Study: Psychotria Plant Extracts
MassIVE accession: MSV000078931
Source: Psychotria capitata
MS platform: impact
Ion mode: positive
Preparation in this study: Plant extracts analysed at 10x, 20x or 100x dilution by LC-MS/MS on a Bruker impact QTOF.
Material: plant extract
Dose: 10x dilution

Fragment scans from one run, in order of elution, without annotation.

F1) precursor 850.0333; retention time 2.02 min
strong (>30%): 808.000
medium (5-30%): 151.941 194.001 245.939 337.948 460.978 471.971 563.954 656.958 675.979 800.009 808.986 809.075 809.983

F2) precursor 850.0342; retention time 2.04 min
strong (>30%): 807.998
medium (5-30%): 175.988 248.913 319.932 431.934 440.975 451.956 452.941 471.958 543.969 563.967 675.977 808.084 808.998

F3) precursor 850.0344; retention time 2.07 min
strong (>30%): 807.999
medium (5-30%): 319.945 411.937 429.948 523.940 543.958 655.984 675.978 676.974 693.986 808.992
weak (<5%): 173.993 247.938 288.003

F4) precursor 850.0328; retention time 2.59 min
strong (>30%): 808.002
medium (5-30%): 155.982 175.990 339.950 543.962 563.960 583.973 655.975 675.981 809.006 809.991
weak (<5%): 135.981 299.934 359.946

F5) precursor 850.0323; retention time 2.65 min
strong (>30%): 807.999
medium (5-30%): 234.960 299.931 339.932 523.953 563.974 655.970 675.982 676.981 693.982 808.999 810.001
weak (<5%): 324.952 431.945

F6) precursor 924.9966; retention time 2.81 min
strong (>30%): 922.009 923.008
medium (5-30%): 565.961 677.975 789.993
weak (<5%): 678.972 790.987

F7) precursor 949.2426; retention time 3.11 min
strong (>30%): 287.055
medium (5-30%): 161.058 199.981 249.105 286.957 288.058 289.064 326.399 420.896 467.019 485.885 542.239 611.169 787.210

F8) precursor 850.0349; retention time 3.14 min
strong (>30%): 808.003
medium (5-30%): 299.926 328.962 339.931 431.950 451.951 523.953 563.969 564.954 655.975 657.948 675.972 808.994 810.013

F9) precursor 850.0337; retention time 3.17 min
strong (>30%): 807.996
medium (5-30%): 299.931 431.949 451.947 482.025 543.957 552.006 563.968 655.978 675.983 809.006
weak (<5%): 319.931 460.982 471.954

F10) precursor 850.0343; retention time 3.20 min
strong (>30%): 807.998
medium (5-30%): 307.990 348.975 359.958 451.957 543.967 563.970 564.965 583.977 675.983 676.981 766.937 809.000 809.987

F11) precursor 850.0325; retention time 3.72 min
strong (>30%): 808.002
medium (5-30%): 175.988 299.939 319.939 328.968 388.978 451.944 471.968 543.962 583.982 655.982 675.985 676.988 808.999

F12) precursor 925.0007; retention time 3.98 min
strong (>30%): 922.011 923.011
medium (5-30%): 565.962 677.977 789.989
weak (<5%): 321.932 453.946 678.978 790.991

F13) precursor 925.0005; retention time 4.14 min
strong (>30%): 922.011 923.015
medium (5-30%): 677.972 789.988
weak (<5%): 565.965 791.001

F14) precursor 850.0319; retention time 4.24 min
strong (>30%): 808.001
medium (5-30%): 178.022 245.943 359.940 431.954 451.948 523.984 545.935 563.956 583.981 655.987 675.980 809.005 809.998

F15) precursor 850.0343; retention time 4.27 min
strong (>30%): 675.976 807.999
medium (5-30%): 236.959 247.936 339.932 449.960 543.950 559.546 563.967 583.997 655.978 809.017 809.996 835.372

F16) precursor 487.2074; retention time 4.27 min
strong (>30%): 487.214
medium (5-30%): 106.035 175.142 177.062 193.115 215.045 245.060 278.933 294.122 325.167 335.090 355.170 470.755 485.197

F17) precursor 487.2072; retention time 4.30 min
strong (>30%): 487.214
medium (5-30%): 203.053 335.096 355.173
weak (<5%): 115.095 117.079 157.009 187.034 232.926 235.081 338.124 356.176 440.118 485.195

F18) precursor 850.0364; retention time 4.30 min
strong (>30%): 808.001
medium (5-30%): 299.922 319.942 451.946 471.962 543.960 543.996 563.971 583.986 635.971 675.980 693.995 695.968 809.005

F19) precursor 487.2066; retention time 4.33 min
strong (>30%): 335.093 355.170
medium (5-30%): 173.038 182.998 185.040 201.016 203.038 203.057 205.031 251.208 252.088 265.150 336.103 356.177

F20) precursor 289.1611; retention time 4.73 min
strong (>30%): 112.087 133.065 161.060
medium (5-30%): 118.044 123.116 134.074 138.980 140.107 151.086 153.180 162.065 166.054 230.125 252.130

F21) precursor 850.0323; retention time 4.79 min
strong (>30%): 808.001
medium (5-30%): 246.921 319.935 339.950 389.002 431.946 451.952 523.950 543.960 563.973 655.978 675.987 676.990 808.993

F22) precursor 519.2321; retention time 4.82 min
strong (>30%): 110.072 168.978 169.066 214.054 251.959 292.919 319.920 321.926 325.102 357.174 396.223 454.934 486.052 490.234

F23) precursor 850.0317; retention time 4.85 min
strong (>30%): 808.002
medium (5-30%): 216.048 339.943 431.948 543.962 563.970 583.975 655.978 657.938 675.986 693.982 695.983 808.997 810.000

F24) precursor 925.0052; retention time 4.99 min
strong (>30%): 922.010 923.015
medium (5-30%): 565.957 677.976 789.990
weak (<5%): 453.948 678.977 790.993

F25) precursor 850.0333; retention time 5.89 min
strong (>30%): 808.002 809.000
medium (5-30%): 176.929 223.019 255.020 380.674 441.981 446.496 471.959 543.965 675.977 694.001 695.979 698.681

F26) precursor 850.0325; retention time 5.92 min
strong (>30%): 808.000 808.998
medium (5-30%): 151.015 175.994 226.992 254.979 287.993 307.096 523.947 635.976 675.976 695.988 787.968 808.108

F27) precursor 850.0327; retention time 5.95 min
strong (>30%): 807.998 809.010
medium (5-30%): 175.986 339.935 451.959 461.974 471.965 523.940 543.958 544.072 563.969 655.956 656.001 675.979

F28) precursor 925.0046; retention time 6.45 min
strong (>30%): 922.011 923.011
medium (5-30%): 565.963 677.976 789.990 790.996
weak (<5%): 321.930 453.949 545.956 678.975

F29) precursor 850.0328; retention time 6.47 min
strong (>30%): 808.001
medium (5-30%): 175.989 223.138 356.189 484.732 543.959 563.967 635.974 675.969 676.021 695.979 808.981 809.032 810.027

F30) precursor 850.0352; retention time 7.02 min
strong (>30%): 808.002
medium (5-30%): 247.932 299.928 339.929 340.917 411.937 563.956 568.935 643.488 655.970 675.976 693.933 809.017 810.027
